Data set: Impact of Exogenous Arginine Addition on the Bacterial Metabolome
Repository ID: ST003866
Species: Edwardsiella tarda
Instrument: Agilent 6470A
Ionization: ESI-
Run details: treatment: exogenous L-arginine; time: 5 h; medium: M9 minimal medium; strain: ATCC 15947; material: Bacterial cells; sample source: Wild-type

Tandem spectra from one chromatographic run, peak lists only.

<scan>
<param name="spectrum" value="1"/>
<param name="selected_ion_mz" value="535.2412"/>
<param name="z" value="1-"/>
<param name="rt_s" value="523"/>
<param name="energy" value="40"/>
<m_z>61.9871 78.9578 152.9947 196.0374 214.0469 253.2172 253.2480 254.2207 295.2063 450.2608 535.2362</m_z>
<abundance>58 35 15 15 4 100 5 6 5 41 38</abundance>
</scan>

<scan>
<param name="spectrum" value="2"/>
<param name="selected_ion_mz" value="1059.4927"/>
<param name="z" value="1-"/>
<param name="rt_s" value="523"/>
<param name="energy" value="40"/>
<m_z>78.9578 112.9842 140.0112 196.0373 214.0474 224.8569 253.2169 254.2203 450.2618 450.3286 518.2490 923.5207 992.5679</m_z>
<abundance>18 3 3 11 2 3 100 3 54 3 19 6 2</abundance>
</scan>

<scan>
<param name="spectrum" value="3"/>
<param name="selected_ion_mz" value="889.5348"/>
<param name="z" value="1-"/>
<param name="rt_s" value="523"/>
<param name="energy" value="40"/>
<m_z>63.0612 77.0539 236.7340 241.2168 253.2161 258.2279 375.8391 438.2646 450.2625 683.4341</m_z>
<abundance>9 10 10 100 77 9 10 44 65 12</abundance>
</scan>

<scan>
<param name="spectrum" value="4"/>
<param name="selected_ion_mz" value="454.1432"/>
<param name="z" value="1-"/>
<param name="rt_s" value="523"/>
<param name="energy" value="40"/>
<m_z>78.9578 152.9949 227.0322 227.2014 253.2169 254.2202 255.2233 256.2260</m_z>
<abundance>13 25 3 100 2 5 5 4</abundance>
</scan>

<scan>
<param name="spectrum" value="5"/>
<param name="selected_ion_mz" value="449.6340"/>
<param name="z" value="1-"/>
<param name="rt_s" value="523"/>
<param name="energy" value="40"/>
<m_z>78.9578 140.0108 196.0374 214.0475 253.2172</m_z>
<abundance>14 4 9 2 100</abundance>
</scan>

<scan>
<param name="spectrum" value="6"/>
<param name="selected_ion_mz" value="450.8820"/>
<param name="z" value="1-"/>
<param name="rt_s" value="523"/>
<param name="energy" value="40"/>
<m_z>78.9578 140.0106 196.0373 214.0480 253.2173 254.2205</m_z>
<abundance>17 5 10 2 100 14</abundance>
</scan>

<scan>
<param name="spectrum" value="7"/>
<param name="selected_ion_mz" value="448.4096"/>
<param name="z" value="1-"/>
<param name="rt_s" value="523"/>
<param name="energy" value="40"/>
<m_z>57.0754 78.9577 96.9682 152.9950 157.1895 196.0377 253.2167</m_z>
<abundance>10 51 30 13 10 12 100</abundance>
</scan>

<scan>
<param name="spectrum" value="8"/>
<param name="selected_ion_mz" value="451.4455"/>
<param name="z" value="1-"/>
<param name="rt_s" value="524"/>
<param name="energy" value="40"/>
<m_z>78.9578 140.0106 196.0372 197.0403 214.0476 253.2171 254.2206 255.2233</m_z>
<abundance>17 5 9 3 2 37 100 3</abundance>
</scan>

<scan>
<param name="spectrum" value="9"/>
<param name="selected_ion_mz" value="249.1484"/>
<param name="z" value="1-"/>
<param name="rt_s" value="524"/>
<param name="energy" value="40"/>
<m_z>79.9560 112.9844 180.9723 205.1369 205.1591 206.1608 224.8506 228.9888 249.1499</m_z>
<abundance>12 65 2 1 38 2 1 4 100</abundance>
</scan>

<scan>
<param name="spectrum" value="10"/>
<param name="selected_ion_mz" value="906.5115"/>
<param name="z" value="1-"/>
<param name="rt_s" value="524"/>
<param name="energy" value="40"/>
<m_z>78.9579 126.0095 152.9947 221.8375 227.0319 227.2012 228.2033 282.6934 455.1658 455.2406 456.2455 485.0279 538.0347 702.4515</m_z>
<abundance>13 2 25 9 2 95 3 2 3 100 3 2 2 3</abundance>
</scan>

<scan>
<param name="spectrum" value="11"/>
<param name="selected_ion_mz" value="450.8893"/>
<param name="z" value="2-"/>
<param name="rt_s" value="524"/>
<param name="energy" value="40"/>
<m_z>78.9578 140.0105 196.0372 218.5754 253.2172 254.2206</m_z>
<abundance>12 5 9 2 100 10</abundance>
</scan>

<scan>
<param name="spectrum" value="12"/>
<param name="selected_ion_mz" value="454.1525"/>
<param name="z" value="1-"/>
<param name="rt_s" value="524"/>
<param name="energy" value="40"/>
<m_z>78.9578 152.9949 227.0323 227.2016 254.2206 255.2231</m_z>
<abundance>12 26 4 100 2 2</abundance>
</scan>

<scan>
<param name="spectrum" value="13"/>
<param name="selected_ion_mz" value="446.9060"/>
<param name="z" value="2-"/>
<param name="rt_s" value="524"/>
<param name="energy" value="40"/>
<m_z>64.5744 94.0367 108.0267 146.9602 151.0198 153.3167 154.4516 174.9554 209.2421 218.6125 218.6399 242.9428 426.9877 466.1369</m_z>
<abundance>8 9 10 34 9 9 8 100 9 39 48 56 11 10</abundance>
</scan>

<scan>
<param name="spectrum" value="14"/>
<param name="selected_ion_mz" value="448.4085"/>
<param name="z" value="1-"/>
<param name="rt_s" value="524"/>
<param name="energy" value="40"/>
<m_z>78.9577 96.9683 140.0519 152.9950 253.2186</m_z>
<abundance>87 95 20 34 100</abundance>
</scan>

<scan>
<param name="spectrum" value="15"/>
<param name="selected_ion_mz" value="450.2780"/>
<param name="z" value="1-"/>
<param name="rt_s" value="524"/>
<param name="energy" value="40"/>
<m_z>78.9578 140.0107 196.0375 253.2174 254.2205</m_z>
<abundance>15 4 10 100 5</abundance>
</scan>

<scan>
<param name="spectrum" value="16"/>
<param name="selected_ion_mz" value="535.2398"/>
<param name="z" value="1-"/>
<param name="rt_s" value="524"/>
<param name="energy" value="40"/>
<m_z>61.9872 78.9578 152.9829 152.9945 196.0381 218.0407 218.0793 224.8333 224.8548 224.8770 253.2174 344.8148 450.2638 535.2330</m_z>
<abundance>60 40 5 23 17 16 10 5 9 6 100 4 46 36</abundance>
</scan>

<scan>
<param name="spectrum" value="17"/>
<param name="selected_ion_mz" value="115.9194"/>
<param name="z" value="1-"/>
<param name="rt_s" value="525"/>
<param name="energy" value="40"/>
<m_z>99.9246 100.9249 115.9197</m_z>
<abundance>32 1 100</abundance>
</scan>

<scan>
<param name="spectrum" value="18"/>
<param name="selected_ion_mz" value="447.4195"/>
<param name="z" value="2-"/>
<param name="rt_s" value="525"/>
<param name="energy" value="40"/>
<m_z>78.9578 96.9681 114.2897 146.9601 174.9552 192.5303 193.3401 217.6925 242.9426 283.0002 303.4295 339.4652 496.7667 834.8776</m_z>
<abundance>9 7 7 37 100 8 8 95 45 8 8 8 8 8</abundance>
</scan>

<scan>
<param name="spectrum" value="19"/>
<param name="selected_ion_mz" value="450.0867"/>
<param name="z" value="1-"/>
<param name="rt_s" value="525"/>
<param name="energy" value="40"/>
<m_z>78.9578 140.0106 196.0371 218.0056 253.2172 254.2197</m_z>
<abundance>15 5 9 3 100 3</abundance>
</scan>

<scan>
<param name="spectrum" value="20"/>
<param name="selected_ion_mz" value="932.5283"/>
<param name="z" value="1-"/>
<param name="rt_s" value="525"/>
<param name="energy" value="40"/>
<m_z>78.9576 152.9944 194.0027 227.2009 253.2170 254.2189 481.2564 522.2813 605.5909</m_z>
<abundance>8 11 3 4 100 4 85 3 3</abundance>
</scan>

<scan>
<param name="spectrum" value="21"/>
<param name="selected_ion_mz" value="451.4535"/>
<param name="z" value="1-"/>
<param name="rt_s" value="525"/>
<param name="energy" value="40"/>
<m_z>78.9578 140.0105 196.0373 197.0408 218.2035 253.2170 254.2205 255.2240</m_z>
<abundance>16 6 9 3 3 35 100 3</abundance>
</scan>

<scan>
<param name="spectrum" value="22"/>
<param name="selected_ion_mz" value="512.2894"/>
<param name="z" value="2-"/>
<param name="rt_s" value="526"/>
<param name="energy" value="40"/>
<m_z>78.9578 127.5906 146.1955 152.9947 218.1622 218.2007 218.2379 224.8654 227.2006 267.2329 285.5399 512.2899 603.3481 757.3397</m_z>
<abundance>21 4 4 44 10 14 6 5 6 100 5 51 6 9</abundance>
</scan>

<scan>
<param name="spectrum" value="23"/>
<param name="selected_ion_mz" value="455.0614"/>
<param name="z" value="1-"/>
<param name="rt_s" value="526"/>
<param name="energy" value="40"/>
<m_z>78.9578 152.9948 227.0321 227.2013</m_z>
<abundance>13 27 5 100</abundance>
</scan>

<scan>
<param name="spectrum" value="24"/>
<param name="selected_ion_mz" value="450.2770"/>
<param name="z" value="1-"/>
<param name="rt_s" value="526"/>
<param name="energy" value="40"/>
<m_z>78.9578 140.0107 196.0373 253.2177 254.2205</m_z>
<abundance>12 4 9 100 4</abundance>
</scan>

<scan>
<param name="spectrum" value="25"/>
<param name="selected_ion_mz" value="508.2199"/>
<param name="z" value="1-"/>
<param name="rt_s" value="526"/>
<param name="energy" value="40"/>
<m_z>78.9578 96.9683 152.9949 171.0054 196.0376 218.2051 253.2169 407.2202 450.2634</m_z>
<abundance>62 4 100 3 3 5 37 43 15</abundance>
</scan>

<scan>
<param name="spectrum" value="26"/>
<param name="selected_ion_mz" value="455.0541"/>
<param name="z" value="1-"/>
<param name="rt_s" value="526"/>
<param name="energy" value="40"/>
<m_z>78.9578 152.9948 227.0323 227.2015 228.2056</m_z>
<abundance>13 27 4 100 3</abundance>
</scan>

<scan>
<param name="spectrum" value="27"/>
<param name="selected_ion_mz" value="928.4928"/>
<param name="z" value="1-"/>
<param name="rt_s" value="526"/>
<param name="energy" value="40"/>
<m_z>78.9578 98.0771 152.9946 224.8587 227.2010 253.2170 306.8461 450.2605 455.0873 455.2412 455.3142 456.2443 928.4882</m_z>
<abundance>19 2 30 4 85 18 3 12 3 100 4 3 4</abundance>
</scan>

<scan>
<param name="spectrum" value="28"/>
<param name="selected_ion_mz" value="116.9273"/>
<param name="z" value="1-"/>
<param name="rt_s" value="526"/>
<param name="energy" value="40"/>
<m_z>99.9246 100.9246 116.9276</m_z>
<abundance>18 3 100</abundance>
</scan>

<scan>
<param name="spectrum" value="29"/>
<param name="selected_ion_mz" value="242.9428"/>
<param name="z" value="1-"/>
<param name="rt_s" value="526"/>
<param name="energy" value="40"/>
<m_z>118.9650 146.9601 160.9756 174.9552 218.1475</m_z>
<abundance>19 79 4 100 18</abundance>
</scan>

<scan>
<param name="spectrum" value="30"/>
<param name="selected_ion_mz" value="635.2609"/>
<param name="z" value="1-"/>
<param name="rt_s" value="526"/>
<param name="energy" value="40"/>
<m_z>71.0398 78.9578 115.9198 130.9432 152.9947 171.0052 227.2004 245.0433 341.9914 364.9795 368.8425 407.2202 635.2673</m_z>
<abundance>6 100 29 24 72 33 7 7 7 7 6 11 31</abundance>
</scan>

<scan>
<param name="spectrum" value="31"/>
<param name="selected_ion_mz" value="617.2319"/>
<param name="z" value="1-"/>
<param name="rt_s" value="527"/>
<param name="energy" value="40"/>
<m_z>61.9258 78.9579 121.8618 152.9946 218.7559 227.0320 245.0433 253.1866 253.2172 303.2040 388.3764 481.2567 482.2632 549.2467</m_z>
<abundance>2 12 2 13 9 3 3 2 100 2 2 71 4 5</abundance>
</scan>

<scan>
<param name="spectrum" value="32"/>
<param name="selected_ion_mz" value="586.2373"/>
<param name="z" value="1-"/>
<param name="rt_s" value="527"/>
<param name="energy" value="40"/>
<m_z>50.0289 78.9578 112.9845 140.0106 152.9946 196.0375 217.8041 217.8313 253.2170 253.2485 254.2204 450.2620 451.2683 518.2460</m_z>
<abundance>3 20 4 6 3 16 13 6 100 2 4 66 2 23</abundance>
</scan>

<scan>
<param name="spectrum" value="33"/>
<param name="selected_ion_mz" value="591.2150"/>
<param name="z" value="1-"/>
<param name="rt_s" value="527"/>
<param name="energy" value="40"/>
<m_z>78.9580 112.9844 149.8832 152.9946 227.0325 227.2011 228.2061 249.0024 326.7109 455.2405 523.2288</m_z>
<abundance>22 7 4 33 7 100 5 4 5 96 7</abundance>
</scan>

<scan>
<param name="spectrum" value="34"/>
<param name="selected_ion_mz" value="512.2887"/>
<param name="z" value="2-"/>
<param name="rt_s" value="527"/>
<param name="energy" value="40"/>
<m_z>78.9577 135.6897 152.9946 218.8427 218.8687 227.2010 267.2329 268.2370 384.1900 512.2881 603.3551 719.9378 757.3483 844.6197</m_z>
<abundance>22 3 44 7 23 4 100 9 3 45 3 3 11 3</abundance>
</scan>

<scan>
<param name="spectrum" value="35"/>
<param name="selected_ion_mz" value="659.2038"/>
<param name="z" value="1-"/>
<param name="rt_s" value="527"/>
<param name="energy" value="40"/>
<m_z>51.9244 78.9577 110.9840 112.9845 152.9950 227.2008 253.1864 253.2170 253.2478 255.2326 365.8803 423.2523 455.2408 594.4643</m_z>
<abundance>2 12 5 3 9 26 3 100 3 37 2 5 19 2</abundance>
</scan>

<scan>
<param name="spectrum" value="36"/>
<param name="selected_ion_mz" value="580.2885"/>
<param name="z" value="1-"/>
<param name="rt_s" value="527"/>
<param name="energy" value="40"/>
<m_z>78.9577 152.9950 164.9262 196.0373 217.8110 217.8431 217.8783 253.2172 297.9997 407.2216 450.2664 487.0309 534.2092 580.2858</m_z>
<abundance>100 90 16 14 13 61 21 16 13 25 10 10 15 15</abundance>
</scan>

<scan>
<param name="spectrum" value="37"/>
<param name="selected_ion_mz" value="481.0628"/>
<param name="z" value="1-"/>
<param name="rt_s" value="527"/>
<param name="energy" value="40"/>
<m_z>78.9578 152.9949 227.0322 253.2173 254.2211</m_z>
<abundance>5 11 2 100 3</abundance>
</scan>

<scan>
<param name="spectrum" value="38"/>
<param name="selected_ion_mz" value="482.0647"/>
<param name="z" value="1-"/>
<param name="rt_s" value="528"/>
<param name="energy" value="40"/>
<m_z>78.9578 152.9948 227.0322 253.2175 254.2205</m_z>
<abundance>7 15 3 100 35</abundance>
</scan>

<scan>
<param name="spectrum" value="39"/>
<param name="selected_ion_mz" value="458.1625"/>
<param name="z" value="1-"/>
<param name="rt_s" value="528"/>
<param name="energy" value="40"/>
<m_z>78.9578 80.9624 145.0361 152.9945 153.9989 154.9995 227.2003 228.2046 229.2071 230.2101</m_z>
<abundance>32 8 6 33 11 22 50 100 53 37</abundance>
</scan>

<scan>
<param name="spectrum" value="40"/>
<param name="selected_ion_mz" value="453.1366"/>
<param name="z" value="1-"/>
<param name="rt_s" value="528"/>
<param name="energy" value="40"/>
<m_z>78.9578 112.9843 152.9947 180.9721 198.0419 225.1860 227.2005 228.2044 248.9602 253.2169 254.2201 255.2231 256.2262 316.9475</m_z>
<abundance>15 100 7 20 3 9 5 8 38 10 27 24 15 3</abundance>
</scan>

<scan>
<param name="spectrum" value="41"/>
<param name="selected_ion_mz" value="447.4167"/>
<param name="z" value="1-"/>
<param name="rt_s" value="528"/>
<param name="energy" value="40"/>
<m_z>78.9579 146.9602 174.9551 224.8396 224.8627 232.8782 242.9423</m_z>
<abundance>12 50 100 6 11 7 50</abundance>
</scan>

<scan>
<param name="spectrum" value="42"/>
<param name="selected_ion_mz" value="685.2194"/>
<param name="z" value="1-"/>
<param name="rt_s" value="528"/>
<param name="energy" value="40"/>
<m_z>78.9580 138.9147 152.9823 152.9947 253.1867 253.2171 254.2203 283.7619 310.9517 481.2573 481.3298 482.2622 549.2451 654.3443</m_z>
<abundance>9 3 3 15 3 100 3 3 4 57 5 5 7 3</abundance>
</scan>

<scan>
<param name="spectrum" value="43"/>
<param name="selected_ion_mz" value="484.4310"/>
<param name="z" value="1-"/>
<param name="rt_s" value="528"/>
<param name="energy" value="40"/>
<m_z>78.9578 80.9619 152.9951 153.9981 154.9992 229.0359 253.2169 254.2205 255.2234 256.2260</m_z>
<abundance>20 3 13 5 10 3 38 100 46 52</abundance>
</scan>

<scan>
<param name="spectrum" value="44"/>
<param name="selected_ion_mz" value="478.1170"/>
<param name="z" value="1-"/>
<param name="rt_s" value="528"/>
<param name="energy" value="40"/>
<m_z>78.9579 105.9344 152.9945 217.8151 217.8405 253.2168 444.1083</m_z>
<abundance>29 10 29 95 28 100 10</abundance>
</scan>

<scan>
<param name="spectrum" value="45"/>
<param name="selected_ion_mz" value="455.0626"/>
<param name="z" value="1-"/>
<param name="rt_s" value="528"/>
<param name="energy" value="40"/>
<m_z>78.9578 152.9948 227.0319 227.2012 228.2042</m_z>
<abundance>15 27 4 100 2</abundance>
</scan>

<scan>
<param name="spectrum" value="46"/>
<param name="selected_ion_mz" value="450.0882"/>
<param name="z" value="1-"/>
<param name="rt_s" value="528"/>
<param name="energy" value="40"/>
<m_z>78.9578 140.0106 196.0371 253.2172 254.2202</m_z>
<abundance>14 4 8 100 3</abundance>
</scan>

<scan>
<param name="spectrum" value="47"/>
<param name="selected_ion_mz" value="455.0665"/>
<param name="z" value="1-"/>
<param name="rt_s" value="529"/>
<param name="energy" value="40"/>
<m_z>78.9578 152.9948 227.0318 227.2013</m_z>
<abundance>12 27 4 100</abundance>
</scan>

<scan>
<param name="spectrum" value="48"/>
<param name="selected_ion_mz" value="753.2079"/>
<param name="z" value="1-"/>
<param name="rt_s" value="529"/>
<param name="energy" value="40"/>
<m_z>78.9579 110.0189 112.9845 152.9945 174.9763 224.8394 224.8616 224.8833 241.0084 253.2172 310.9526 343.1246 481.2578 549.2460</m_z>
<abundance>9 6 10 13 7 6 6 6 6 100 10 6 54 12</abundance>
</scan>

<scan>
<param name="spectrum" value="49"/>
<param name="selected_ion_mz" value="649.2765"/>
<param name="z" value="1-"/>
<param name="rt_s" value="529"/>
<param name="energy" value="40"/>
<m_z>78.9578 152.9946 171.0062 421.2361 649.2786</m_z>
<abundance>100 63 33 17 33</abundance>
</scan>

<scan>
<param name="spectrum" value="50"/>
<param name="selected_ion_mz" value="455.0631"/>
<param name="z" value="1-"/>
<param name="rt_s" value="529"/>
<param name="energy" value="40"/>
<m_z>78.9578 152.9948 218.0765 227.0319 227.2012 228.2047</m_z>
<abundance>14 27 3 4 100 3</abundance>
</scan>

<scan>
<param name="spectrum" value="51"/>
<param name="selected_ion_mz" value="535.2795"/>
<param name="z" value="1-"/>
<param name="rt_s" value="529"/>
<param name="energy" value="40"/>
<m_z>61.9872 72.0986 78.9578 96.9686 116.9271 152.9948 227.2020 253.2178 267.2340 307.0688 407.2198 535.2808</m_z>
<abundance>9 6 62 7 10 100 50 17 9 11 12 42</abundance>
</scan>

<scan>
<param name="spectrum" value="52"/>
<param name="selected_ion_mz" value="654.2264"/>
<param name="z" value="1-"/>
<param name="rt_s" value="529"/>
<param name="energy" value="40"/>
<m_z>78.9578 82.9858 112.9844 196.0374 253.2167 450.2603 465.4417 518.2521 551.8548 639.2164</m_z>
<abundance>20 10 24 26 100 68 11 23 10 11</abundance>
</scan>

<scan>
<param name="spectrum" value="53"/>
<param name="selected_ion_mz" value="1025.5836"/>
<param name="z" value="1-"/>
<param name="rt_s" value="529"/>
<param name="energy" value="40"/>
<m_z>78.9578 83.9100 96.9689 112.9841 152.9947 217.8394 253.2179 267.2326 283.7213 294.9774 421.2351 560.2990 612.6061 1025.5863</m_z>
<abundance>74 4 4 4 100 42 11 56 3 4 4 29 4 30</abundance>
</scan>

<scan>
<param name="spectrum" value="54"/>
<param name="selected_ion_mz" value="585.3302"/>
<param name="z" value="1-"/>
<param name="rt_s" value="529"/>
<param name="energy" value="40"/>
<m_z>78.9578 128.8469 129.1080 152.9944 196.0374 217.7942 217.8256 217.8593 217.9181 250.9243 253.2171 382.7483 450.2647 585.3338</m_z>
<abundance>27 6 7 24 6 10 45 11 7 6 100 7 19 32</abundance>
</scan>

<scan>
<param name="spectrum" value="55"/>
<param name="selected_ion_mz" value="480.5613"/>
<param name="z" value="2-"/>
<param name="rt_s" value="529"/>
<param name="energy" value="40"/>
<m_z>78.9578 152.9946 217.8530 227.0318 253.2170</m_z>
<abundance>6 11 6 2 100</abundance>
</scan>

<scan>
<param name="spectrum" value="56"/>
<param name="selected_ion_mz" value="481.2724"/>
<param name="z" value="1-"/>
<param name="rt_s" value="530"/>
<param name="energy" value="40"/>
<m_z>78.9577 152.9948 227.0320 253.2172 254.2207</m_z>
<abundance>6 11 2 100 4</abundance>
</scan>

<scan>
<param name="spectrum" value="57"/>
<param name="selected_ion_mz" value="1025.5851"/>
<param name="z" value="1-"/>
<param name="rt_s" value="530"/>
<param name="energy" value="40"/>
<m_z>78.9577 96.9686 112.9846 143.0505 152.9949 218.1538 229.0313 253.2156 267.2326 481.2571 507.3019 560.3009 881.3564 1025.5908</m_z>
<abundance>64 7 3 3 100 33 3 7 44 4 4 28 3 28</abundance>
</scan>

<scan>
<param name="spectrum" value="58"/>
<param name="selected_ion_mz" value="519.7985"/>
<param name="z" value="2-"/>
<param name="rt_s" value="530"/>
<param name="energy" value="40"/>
<m_z>78.9578 152.9947 196.0376 218.1265 218.1653 227.2016 253.2171 254.2205 255.2240 267.2326 268.2372 451.2658 452.2675 519.8005</m_z>
<abundance>45 75 11 11 7 21 50 100 7 60 9 99 8 9</abundance>
</scan>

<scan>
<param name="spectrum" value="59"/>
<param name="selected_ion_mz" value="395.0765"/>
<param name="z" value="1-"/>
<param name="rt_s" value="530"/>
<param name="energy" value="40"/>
<m_z>78.9579 110.9839 185.0212 227.2018 228.2052</m_z>
<abundance>3 2 3 100 2</abundance>
</scan>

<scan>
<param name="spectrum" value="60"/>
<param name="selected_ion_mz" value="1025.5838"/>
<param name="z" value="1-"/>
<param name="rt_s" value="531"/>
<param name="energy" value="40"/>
<m_z>78.9578 96.9683 152.9947 218.0217 253.2183 267.2328 448.7766 560.2994 753.7272 893.3524 1025.5847</m_z>
<abundance>76 7 100 4 5 53 4 28 3 4 33</abundance>
</scan>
